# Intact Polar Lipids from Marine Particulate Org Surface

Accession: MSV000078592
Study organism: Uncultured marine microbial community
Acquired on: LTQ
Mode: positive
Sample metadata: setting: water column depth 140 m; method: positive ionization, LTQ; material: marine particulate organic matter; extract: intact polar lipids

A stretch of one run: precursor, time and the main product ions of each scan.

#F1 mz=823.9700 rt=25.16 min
263.284 4
317.263 3
337.351 17
339.355 5
540.552 4
542.932 8
558.532 3
561.470 29
562.661 29
563.304 100
564.309 32
565.298 15
566.369 3
579.255 73
580.338 22
628.507 29
629.497 14
787.393 10
788.407 6
804.385 11
805.114 82
806.115 32

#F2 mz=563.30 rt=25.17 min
161.211 4
163.203 5
175.167 5
187.159 3
189.185 4
191.033 7
243.034 4
245.238 23
246.196 8
261.153 8
263.280 50
265.044 6
301.281 3
319.296 5
320.337 5
337.254 100
338.399 13
353.365 6
371.234 3
379.312 3
411.162 3
453.316 3

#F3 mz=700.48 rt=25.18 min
236.106 29
237.201 4
422.318 5
440.477 4
448.296 100
449.309 50
450.311 44
451.378 35
452.349 72
453.353 14
466.341 98
467.338 47
468.320 45
469.346 27
470.330 60
471.439 14
476.346 3
477.350 3
478.415 7
496.430 10
544.456 16
545.429 15

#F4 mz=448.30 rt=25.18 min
144.093 100
145.120 8
162.073 10
200.132 18
201.109 4
218.125 3
361.222 25
362.320 11
404.356 34
405.429 19

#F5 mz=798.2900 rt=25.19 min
313.184 3
537.481 10
538.473 7
539.287 46
540.403 3
554.532 8
555.222 32
558.612 3
779.001 3
779.719 6
780.367 28
780.996 100

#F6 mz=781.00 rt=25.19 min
311.321 21
313.298 8
341.082 4
510.452 4
513.320 4
526.631 5
531.381 10
535.466 9
536.521 51
537.189 64
538.206 100
539.319 43
543.980 8
553.251 25
554.260 36
555.359 9
598.370 4
599.112 4
622.971 5
662.708 5
699.405 4
711.286 4

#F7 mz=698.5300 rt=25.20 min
236.061 19
237.202 4
422.293 3
440.303 3
442.347 2
448.328 100
449.315 81
450.306 56
451.339 13
456.437 5
466.286 88
467.288 72
468.343 49
469.318 12
474.510 3
476.417 4
494.463 5
542.525 6
543.472 24

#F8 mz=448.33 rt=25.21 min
144.018 100
145.067 19
162.089 11
163.057 3
200.064 21
201.103 4
218.027 4
361.172 18
362.230 19
404.312 34
405.343 24

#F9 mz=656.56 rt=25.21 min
236.167 12
426.408 2
428.263 100
429.313 23
445.499 5
446.364 93
447.371 20

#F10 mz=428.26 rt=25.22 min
143.985 100
145.079 5
162.104 9
200.107 16
218.116 5
341.219 26
342.301 5
384.401 34
385.405 7

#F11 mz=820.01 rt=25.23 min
225.068 5
295.243 4
353.028 5
530.413 4
548.217 4
591.312 4
593.573 8
607.226 4
623.441 4
624.245 16
625.212 11
713.271 4
759.525 4
773.284 7
774.523 5
783.468 4
784.437 4
800.815 30
801.441 100
802.450 23
803.398 6
810.077 4

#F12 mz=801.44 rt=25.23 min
266.206 23
292.873 27
298.129 29
309.114 48
341.304 45
386.311 31
387.112 42
496.373 56
547.368 32
548.422 47
549.185 61
563.217 57
607.255 26
625.595 33
654.197 26
713.151 41
756.260 33
757.476 64
773.319 48
782.688 44
783.350 100
784.459 28

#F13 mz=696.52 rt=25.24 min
236.168 11
448.302 100
449.310 22
466.342 84
467.376 19
541.369 4

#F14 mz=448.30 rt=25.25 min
143.982 100
145.068 7
162.124 8
200.131 19
218.137 5
361.209 28
362.184 4
404.273 37
405.321 11

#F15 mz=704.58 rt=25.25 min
236.095 48
428.269 98
429.395 22
446.359 86
447.389 21
450.386 26
451.467 20
452.353 100
453.338 39
454.306 27
468.343 24
469.311 22
470.326 100
471.381 39
472.357 22
476.279 59
494.257 54
512.428 34
530.371 39
548.486 27
549.573 22
563.550 25

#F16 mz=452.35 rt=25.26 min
144.068 100
144.902 7
161.968 6
163.065 3
200.007 23
201.178 4
217.093 3
218.148 3
327.239 4
348.104 3
364.409 12
365.240 20
366.295 7
407.275 4
408.381 40
409.485 19

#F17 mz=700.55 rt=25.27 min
236.096 30
237.189 5
423.383 5
440.432 4
448.305 99
449.322 47
450.297 46
451.375 32
452.335 74
453.330 19
466.315 100
467.331 51
468.331 43
469.316 32
470.311 56
471.370 13
478.396 7
496.413 7
543.825 6
544.510 15
545.461 12
558.515 5

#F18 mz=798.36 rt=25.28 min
313.241 2
537.494 8
538.605 4
539.274 33
540.410 3
554.398 6
555.214 25
558.496 2
613.560 3
779.645 4
780.834 100

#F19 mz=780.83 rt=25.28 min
283.240 10
313.271 5
314.151 8
383.202 5
397.356 6
439.442 9
455.302 8
488.556 5
494.298 6
504.520 5
510.144 8
531.353 6
536.309 99
537.281 79
538.300 100
539.216 16
540.229 10
543.786 17
553.413 26
554.201 29
761.461 18
762.299 20

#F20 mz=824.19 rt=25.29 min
337.284 13
540.474 12
558.439 14
561.520 31
562.622 28
563.282 100
564.237 57
565.265 19
566.311 9
578.726 13
579.346 56
580.269 36
628.534 12
629.497 20
637.421 31
638.541 16
787.456 12
788.399 9
804.573 26
805.281 96
806.153 54
807.117 11

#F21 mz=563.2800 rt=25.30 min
167.119 7
179.084 10
190.212 7
208.855 11
233.064 8
235.268 8
243.302 7
245.218 50
246.203 37
261.304 10
263.269 100
264.250 19
269.337 7
300.952 7
319.357 24
337.174 73
338.359 44
356.303 7
445.203 15
446.953 33
471.129 8
545.676 13

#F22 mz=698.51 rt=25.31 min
236.114 24
237.196 5
422.375 3
440.326 3
448.313 100
449.297 92
450.289 57
451.420 11
456.404 2
460.363 2
466.323 97
467.317 83
468.351 50
469.360 10
474.415 4
476.383 4
494.334 3
542.489 7
543.412 24

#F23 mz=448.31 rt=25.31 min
144.009 100
145.086 17
162.127 12
163.042 2
200.110 14
201.208 4
218.183 4
361.183 19
362.237 11
404.450 28
405.333 26

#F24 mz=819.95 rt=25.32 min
225.122 6
265.030 4
309.171 5
314.701 4
385.404 5
513.337 5
530.456 5
591.028 4
619.140 4
624.195 17
625.192 12
626.080 6
647.536 5
759.297 5
773.256 16
774.210 9
783.180 7
785.109 4
800.837 51
801.504 100
802.446 25
803.378 7

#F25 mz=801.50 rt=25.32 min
259.130 54
310.025 24
327.201 20
341.211 32
353.271 35
385.458 24
430.776 28
492.462 23
544.176 25
547.143 31
549.362 19
557.379 33
563.145 22
575.399 37
586.214 22
607.367 51
713.399 69
782.697 100
783.442 17
784.159 20
786.667 22
792.041 21

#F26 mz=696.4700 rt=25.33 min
236.102 11
448.294 100
449.321 22
466.296 87
467.259 18
541.425 5

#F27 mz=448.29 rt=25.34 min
144.028 100
145.070 9
162.126 9
200.030 21
218.257 3
361.230 27
362.240 5
404.411 41
405.417 11

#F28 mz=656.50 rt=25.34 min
236.153 11
426.454 2
428.277 100
429.354 12
444.302 5
445.352 7
446.371 94
447.465 11
473.442 4
530.427 5

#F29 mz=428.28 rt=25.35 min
143.989 100
145.077 5
162.085 8
200.007 18
218.034 3
341.275 24
342.271 3
384.263 36
385.317 4

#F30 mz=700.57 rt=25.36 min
236.088 31
237.176 6
448.307 100
449.344 54
450.301 46
451.302 40
452.312 76
453.424 21
466.317 99
467.313 61
468.321 43
469.365 33
470.351 58
471.441 15
495.314 6
496.428 6
543.577 6
544.475 19
545.435 15
558.463 24
559.517 13
681.322 8

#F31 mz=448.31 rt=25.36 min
144.083 100
144.981 16
162.112 10
200.143 26
201.100 3
218.100 4
361.141 26
362.217 9
404.379 39
405.465 15
429.276 7

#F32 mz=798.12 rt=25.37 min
456.294 13
523.481 14
537.219 42
538.341 29
539.271 16
540.461 26
541.470 8
553.314 16
554.232 17
555.112 8
558.453 24
559.523 11
611.428 24
612.471 12
613.580 51
624.724 18
625.662 7
642.447 7
778.277 9
779.072 95
780.115 100
781.028 23

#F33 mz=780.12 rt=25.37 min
482.791 9
484.368 9
496.707 7
500.560 11
501.391 14
512.469 36
513.717 13
514.488 9
530.526 15
533.305 8
535.432 50
536.271 12
537.102 100
538.422 10
553.271 24
554.008 14
568.012 7
600.552 7
744.557 7
758.776 8
760.815 13
761.994 12

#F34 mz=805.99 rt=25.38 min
236.211 13
456.527 15
476.410 24
484.419 24
494.231 23
502.387 89
503.402 36
510.448 13
520.306 100
521.440 35
528.335 46
542.526 15
546.260 18
548.461 12
578.485 19
663.472 22
745.205 18
786.552 47
787.441 35
788.431 18
795.434 16
796.365 17

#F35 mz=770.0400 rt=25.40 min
236.152 41
448.247 86
456.341 25
466.333 53
467.420 27
474.464 27
495.416 54
512.535 24
520.359 67
530.377 27
538.439 100
540.435 35
558.495 57
559.556 25
576.198 29
596.549 51
597.567 42
614.469 41
627.441 37
750.531 84
751.442 65
752.363 33

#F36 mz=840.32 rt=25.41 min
285.284 13
313.311 77
314.351 6
339.299 34
340.408 11
341.372 39
369.332 25
465.223 6
511.327 26
539.299 86
540.313 17
565.331 23
566.529 11
567.403 31
577.531 32
578.691 21
579.522 100
595.384 26
596.459 8
805.387 7
821.400 7
822.450 8

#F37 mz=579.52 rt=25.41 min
206.150 15
207.095 39
211.030 67
216.178 7
220.899 10
222.204 8
239.186 100
248.311 35
249.266 51
265.183 12
267.268 30
277.347 47
285.058 21
286.281 16
295.335 22
311.336 9
321.217 26
322.301 12
323.339 17
324.168 7
343.064 11
504.211 11

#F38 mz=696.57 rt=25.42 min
236.106 12
448.283 100
449.294 23
466.348 89
467.318 20
541.431 5

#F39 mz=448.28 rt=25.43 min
144.010 100
145.103 9
161.983 11
200.125 20
201.098 3
218.108 7
361.215 26
362.277 4
404.366 45
405.410 8

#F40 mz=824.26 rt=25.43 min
482.518 6
504.510 6
522.454 9
523.503 10
538.296 6
540.544 12
549.306 8
551.456 6
558.423 18
559.481 5
562.654 7
563.389 21
564.340 17
577.447 5
579.284 9
580.255 12
628.901 6
637.472 100
638.499 37
804.569 16
805.395 34
806.344 22

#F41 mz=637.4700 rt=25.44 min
175.104 5
183.029 25
188.996 3
202.878 16
210.832 6
215.276 23
233.126 11
237.047 19
238.118 22
241.159 4
254.190 4
275.213 29
309.088 100
323.183 4
581.458 6

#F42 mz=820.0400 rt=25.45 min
225.035 4
309.137 5
315.071 5
513.205 4
549.425 4
558.551 4
559.316 5
591.188 5
619.301 4
624.349 7
625.343 8
647.441 4
655.564 5
773.338 14
774.334 5
783.312 6
786.693 4
800.256 6
801.254 100
802.455 30
803.435 5
809.608 4

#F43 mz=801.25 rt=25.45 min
259.049 24
336.331 22
342.035 35
354.089 22
386.061 54
447.660 30
485.315 22
488.693 23
489.345 22
513.139 20
546.471 28
557.658 52
563.295 100
575.426 84
607.648 21
629.514 21
712.577 22
713.507 53
757.434 35
759.331 21
773.388 58
783.189 89

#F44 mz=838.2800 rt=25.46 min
265.147 3
313.280 67
339.276 64
465.262 6
511.207 4
537.281 4
539.264 100
565.236 43
567.401 3
577.545 76
594.836 4
595.505 19
643.004 24
644.096 4
695.453 5
696.489 3
802.745 6
803.548 7
818.407 3
819.404 7
820.481 5
821.383 10

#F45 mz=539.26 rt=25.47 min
190.930 12
239.195 38
257.195 43
265.079 8
313.295 100
355.393 11
465.285 3
503.206 4
521.253 6

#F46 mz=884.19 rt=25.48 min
257.234 2
285.215 6
293.271 10
311.252 18
313.222 53
385.333 10
523.464 11
524.461 6
537.272 6
539.219 100
540.811 11
541.688 2
611.276 11
623.555 12
641.474 25
658.252 3
688.510 3
849.329 3
864.534 6
865.474 7
866.714 5
867.466 30

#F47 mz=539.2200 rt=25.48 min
181.219 5
190.959 23
239.185 66
247.051 3
257.146 66
265.035 16
313.255 100
355.309 24
367.177 3
503.362 3
521.392 6

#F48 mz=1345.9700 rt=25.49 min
511.397 21
519.255 22
785.295 27
1150.570 27
1248.927 22
1258.427 53
1259.616 31
1280.062 49
1285.044 29
1300.545 34
1301.418 29
1307.498 25
1310.557 46
1312.596 24
1313.558 31
1314.650 29
1320.319 23
1323.291 29
1325.894 22
1326.802 74
1327.496 88
1328.530 100

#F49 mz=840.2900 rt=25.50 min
285.212 9
313.269 99
314.300 10
339.293 54
340.344 14
341.307 29
369.329 16
465.220 8
511.224 16
539.304 100
540.283 27
565.262 34
566.293 11
567.285 23
577.493 52
578.536 23
579.523 65
595.357 27
596.457 9
803.393 7
805.438 6
821.478 11

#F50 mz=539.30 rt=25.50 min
190.986 15
209.049 2
239.104 41
257.264 41
258.226 5
265.067 12
266.234 2
313.226 100
314.295 15
341.370 3
355.321 9
397.300 3
503.321 4

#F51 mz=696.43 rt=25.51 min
236.101 11
448.305 100
449.336 20
466.289 87
467.387 17
540.392 2
541.385 2

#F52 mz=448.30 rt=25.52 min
144.008 100
145.047 3
162.066 9
200.096 21
218.042 5
361.264 29
362.226 4
404.296 51
405.321 7

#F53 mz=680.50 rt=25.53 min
234.200 10
236.100 27
426.339 12
428.396 79
429.433 19
444.403 57
445.293 16
446.295 79
447.395 30
451.342 11
452.327 76
453.383 16
468.231 7
469.436 13
470.379 100
471.482 22
524.474 11
525.534 13
619.114 9
661.717 28
662.366 67
663.407 11

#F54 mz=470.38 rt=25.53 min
144.192 3
234.136 13
236.108 10
237.177 4
349.273 2
451.222 16
452.327 100
453.350 27

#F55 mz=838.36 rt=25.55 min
265.171 2
313.204 67
331.109 2
339.243 63
341.360 2
357.225 3
465.260 5
491.329 2
511.261 3
537.216 3
539.257 100
565.259 39
575.472 3
577.545 77
595.303 20
643.136 4
644.025 2
695.460 2
802.765 2
803.443 8
819.713 4
821.296 9

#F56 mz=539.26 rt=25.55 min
183.056 3
190.935 12
208.938 3
221.214 3
239.155 39
257.133 41
265.066 8
313.251 100
355.306 12
397.077 2
423.118 2
465.221 2
521.031 5

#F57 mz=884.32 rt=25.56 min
257.162 2
293.233 10
311.290 20
313.263 47
385.330 9
523.423 2
537.317 6
539.207 100
540.842 2
611.148 9
623.519 10
641.461 27
658.423 3
849.557 2
866.994 8
867.616 25

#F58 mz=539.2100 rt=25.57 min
165.032 3
191.006 16
208.956 3
221.153 3
239.113 62
257.263 70
265.023 15
313.331 100
355.168 9
465.110 4
503.243 7
521.239 4

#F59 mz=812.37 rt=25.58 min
313.297 100
341.347 4
465.150 10
502.478 5
511.172 5
537.341 6
539.252 96
551.432 100
567.332 4
568.657 7
569.328 4
574.272 4
575.847 6
617.904 32
618.995 7
625.476 7
626.444 4
639.448 4
777.309 9
792.344 4
793.436 9
794.461 10

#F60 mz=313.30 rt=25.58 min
89.065 4
91.013 2
95.046 38
96.891 13
103.060 3
109.051 35
111.011 9
117.080 3
123.092 37
124.928 3
137.112 18
139.156 3
151.084 4
173.103 2
187.184 4
221.126 6
237.134 4
239.066 23
257.187 100

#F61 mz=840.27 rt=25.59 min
313.273 87
314.282 10
339.298 60
340.329 12
341.346 13
369.375 4
465.296 8
511.337 8
539.266 100
540.260 24
541.349 7
565.220 34
566.300 13
567.311 11
577.469 56
578.489 23
579.509 29
595.418 20
596.471 8
803.453 7
804.438 4
821.307 12

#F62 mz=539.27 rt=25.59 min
190.971 10
221.230 2
239.128 34
240.145 3
257.252 38
258.212 3
264.946 8
313.250 100
314.231 12
355.297 9
503.238 3
521.241 4

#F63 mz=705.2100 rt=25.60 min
221.157 8
235.094 14
247.267 20
265.080 12
279.148 22
291.221 100
299.222 18
309.158 16
317.100 13
335.138 42
343.137 7
352.972 15
402.835 8
405.052 8
423.233 7
425.325 7
441.173 7
573.264 16
579.350 32
617.254 19
661.280 48
687.142 11
